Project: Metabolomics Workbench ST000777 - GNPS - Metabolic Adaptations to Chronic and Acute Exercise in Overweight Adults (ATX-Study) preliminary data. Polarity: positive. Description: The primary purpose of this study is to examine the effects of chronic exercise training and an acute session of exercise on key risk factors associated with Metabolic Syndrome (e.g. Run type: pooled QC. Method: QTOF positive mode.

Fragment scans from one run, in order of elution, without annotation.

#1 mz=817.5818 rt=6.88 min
817.5825 = 100
506.3628 = 10
627.5439 = 6
787.5958 = 6
526.3334 = 6
758.5264 = 4
502.3302 = 4
789.5049 = 4
184.0766 = 3
502.3109 = 3
759.5608 = 3
603.5233 = 2
634.5436 = 2
507.3677 = 2
677.4642 = 2
628.5278 = 2
603.5523 = 2
675.9589 = 1
675.4562 = 1
664.2818 = 1
810.5892 = 1
86.0984 = 1
527.3269 = 1
507.3766 = 1
448.2781 = 1
765.4890 = 1
628.5563 = 1
526.2660 = 1
676.9720 = 1
665.4500 = 1
185.0752 = 1

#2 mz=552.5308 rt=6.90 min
534.5247 = 100
264.2656 = 58
552.5348 = 41
516.5112 = 17
282.2730 = 10
252.2690 = 10
282.2845 = 5

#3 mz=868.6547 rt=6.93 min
810.6029 = 100
184.0730 = 13
502.3254 = 4
628.5368 = 3
584.3185 = 2
811.6116 = 2
808.5726 = 1
769.5694 = 1

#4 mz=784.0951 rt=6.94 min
184.0733 = 100
185.0777 = 6
124.9996 = 3

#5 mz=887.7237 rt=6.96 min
786.6019 = 100
787.5975 = 16
184.0732 = 9
887.7229 = 8
788.6064 = 4
808.5748 = 2
870.3725 = 1
603.5446 = 1
843.5703 = 1

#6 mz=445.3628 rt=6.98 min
445.3567 = 100
315.1860 = 24
428.3028 = 16
307.3051 = 12
151.0744 = 11
165.0867 = 11
316.1866 = 10
193.0906 = 4
139.0736 = 3
325.0508 = 2
57.0747 = 1

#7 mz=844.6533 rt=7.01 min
786.6019 = 100
844.6515 = 25
184.0733 = 13

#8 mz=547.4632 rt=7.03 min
547.4788 = 100
547.4189 = 11
547.4569 = 11
547.2852 = 9
547.5229 = 6
547.3875 = 3

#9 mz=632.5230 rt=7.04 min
597.4924 = 100
632.5297 = 86
615.4975 = 67
337.2756 = 30
311.2594 = 28
335.2650 = 12
339.2925 = 9
259.2033 = 7
243.2163 = 4
361.2805 = 4
173.1345 = 4
269.2219 = 4
287.2406 = 3
261.2276 = 3
597.3356 = 3
123.1119 = 2
261.2163 = 2
137.1338 = 2
333.2420 = 2
161.1332 = 2
191.1752 = 1
285.2198 = 1
157.1019 = 1
243.2026 = 1
241.2058 = 1
233.1957 = 1
81.0744 = 1
175.1460 = 1
57.0730 = 1

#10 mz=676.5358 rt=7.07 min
676.5273 = 100
616.1797 = 66
364.2617 = 35
313.2771 = 22
264.2604 = 5
392.2859 = 3

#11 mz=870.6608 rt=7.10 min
812.6194 = 100
870.6617 = 25
184.0737 = 14
787.5966 = 2

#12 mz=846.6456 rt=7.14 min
846.6356 = 100
184.0738 = 16
788.6107 = 13
787.6022 = 3
834.5825 = 2
787.5321 = 2
843.9516 = 1
834.6270 = 1
816.5921 = 1
759.5922 = 1
185.0799 = 1
663.5399 = 1
759.6456 = 1

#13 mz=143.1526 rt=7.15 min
143.1555 = 100
59.0628 = 16
101.1073 = 13
84.0812 = 7

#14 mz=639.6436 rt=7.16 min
88.1136 = 100

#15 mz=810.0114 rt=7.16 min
184.0732 = 100
626.5178 = 17
750.5013 = 16
750.5316 = 13
625.5240 = 11
626.5929 = 6
625.5646 = 4
604.5304 = 4
146.9831 = 4
185.0784 = 3
125.0000 = 3
781.6411 = 2
626.5446 = 2
166.0656 = 2

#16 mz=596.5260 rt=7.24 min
579.4996 = 100
519.4762 = 96
596.5317 = 95
547.4704 = 61
561.4875 = 60
299.2596 = 18
277.1813 = 13
463.4017 = 13
311.2540 = 13
337.2667 = 11
519.5161 = 8
463.4297 = 6
325.2725 = 5
547.4915 = 4
501.4499 = 4
339.2806 = 4
529.4589 = 3
231.1680 = 3
123.1193 = 3
295.1872 = 3
137.1312 = 2
57.0723 = 2
561.4584 = 2
217.1083 = 2
165.1387 = 2
337.2869 = 2
165.1257 = 2
263.2376 = 2
221.1186 = 1
193.1331 = 1
155.0736 = 1
133.1053 = 1
529.4725 = 1

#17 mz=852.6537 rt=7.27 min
794.6111 = 100
852.6458 = 87
792.5207 = 29
184.0732 = 15
753.5465 = 8
791.5161 = 7
765.5836 = 5
792.5666 = 4
793.5046 = 4
791.4984 = 4
764.6208 = 4
749.4495 = 3
770.6063 = 2
748.4524 = 2
784.5940 = 1
765.6188 = 1
185.0864 = 1

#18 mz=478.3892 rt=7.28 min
478.3881 = 100
88.1136 = 49
337.2733 = 4

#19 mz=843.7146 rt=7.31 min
785.6534 = 100
184.0725 = 23
843.7035 = 14
785.5835 = 6
784.5307 = 5
760.5920 = 3
660.5315 = 2
660.5572 = 1

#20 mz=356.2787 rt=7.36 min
227.1263 = 100
356.2831 = 95
89.0603 = 24
339.2471 = 21
133.0843 = 13
177.1144 = 11
165.0872 = 7
339.1808 = 5
73.0326 = 5

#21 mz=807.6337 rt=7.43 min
807.6318 = 100
748.5621 = 20
624.5707 = 14
184.0729 = 5
665.4506 = 1
666.4619 = 1
504.3599 = 1
185.0797 = 1
506.3616 = 1

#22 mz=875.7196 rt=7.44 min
788.6171 = 100
184.0733 = 12
817.6559 = 2
787.6144 = 1
591.2700 = 1
442.2852 = 1

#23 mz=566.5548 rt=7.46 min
548.5373 = 100
236.2377 = 20
264.2699 = 13
566.5626 = 12
224.2402 = 7
530.5280 = 6
254.2385 = 3
546.8015 = 1

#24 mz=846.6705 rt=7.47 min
788.6169 = 100
184.0739 = 16
787.5526 = 1

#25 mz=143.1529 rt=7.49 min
143.1546 = 100
59.0627 = 13
101.1087 = 11
84.0836 = 6
83.0017 = 1
96.0809 = 1

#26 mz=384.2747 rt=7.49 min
255.1251 = 100
384.2726 = 87
73.0304 = 26
227.1221 = 24
165.0899 = 21
255.1479 = 19
57.0737 = 3

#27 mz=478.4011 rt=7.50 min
88.1137 = 100

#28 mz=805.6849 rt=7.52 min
184.0743 = 100
746.4779 = 38
414.2728 = 26
143.1529 = 16
622.5080 = 16
413.2718 = 15
746.5599 = 13
622.4703 = 12
747.6368 = 11
746.6107 = 11
800.6749 = 10
799.6781 = 9
664.5799 = 8
789.6457 = 7
762.5707 = 7
747.6234 = 7
736.5501 = 7
386.2805 = 6
622.6243 = 6
313.2817 = 6
788.6089 = 5
787.6064 = 5
592.5975 = 4

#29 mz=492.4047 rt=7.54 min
475.2972 = 100
363.1683 = 94
102.1290 = 91
492.4048 = 90
307.1130 = 60
419.2425 = 38
369.0134 = 20
101.1105 = 14
100.1106 = 14
83.0895 = 12
419.2223 = 7
251.0495 = 5

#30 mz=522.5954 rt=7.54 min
522.6002 = 100
132.1400 = 13
184.0779 = 4
184.0645 = 2
86.0985 = 1

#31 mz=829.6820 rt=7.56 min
829.6844 = 100
184.0742 = 17
770.4720 = 5
771.6015 = 4
646.4943 = 3
667.6484 = 3
770.5060 = 3
776.5100 = 2
666.6417 = 1
649.6013 = 1
821.6683 = 1

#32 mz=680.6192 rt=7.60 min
663.4553 = 100
607.3927 = 36
551.3300 = 25
495.2672 = 22
439.2043 = 6
383.1418 = 2

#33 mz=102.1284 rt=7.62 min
102.1287 = 100
60.0469 = 34
60.0828 = 25
58.0666 = 1
74.0986 = 1

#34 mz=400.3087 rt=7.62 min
271.1540 = 100
383.2804 = 97
400.3061 = 48
355.1996 = 22
177.1076 = 12
88.1160 = 11
165.0862 = 9
74.1049 = 8
121.0677 = 8
257.9630 = 7
73.0296 = 6
133.0857 = 5
121.0607 = 5

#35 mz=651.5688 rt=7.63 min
59.0624 = 100
261.1181 = 14

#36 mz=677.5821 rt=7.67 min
677.5862 = 100
59.0627 = 19
579.5201 = 14
617.1734 = 10
579.5554 = 4
579.5337 = 2

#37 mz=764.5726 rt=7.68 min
764.5655 = 100
579.5436 = 71
184.0738 = 31
102.1290 = 16
186.0725 = 14
185.0715 = 12
577.5137 = 4
101.1070 = 4
327.2859 = 3
623.5048 = 3
705.5016 = 2

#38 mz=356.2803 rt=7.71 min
227.1328 = 100
227.1241 = 76
165.0827 = 57
283.1860 = 50
121.0648 = 16

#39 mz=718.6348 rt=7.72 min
184.0727 = 100
658.4935 = 37
100.1134 = 19
327.2869 = 19
369.3535 = 15
320.2079 = 14
321.2253 = 9

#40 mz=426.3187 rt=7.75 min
417.3184 = 100
162.9457 = 92
222.0178 = 50
264.2576 = 14
264.2691 = 7
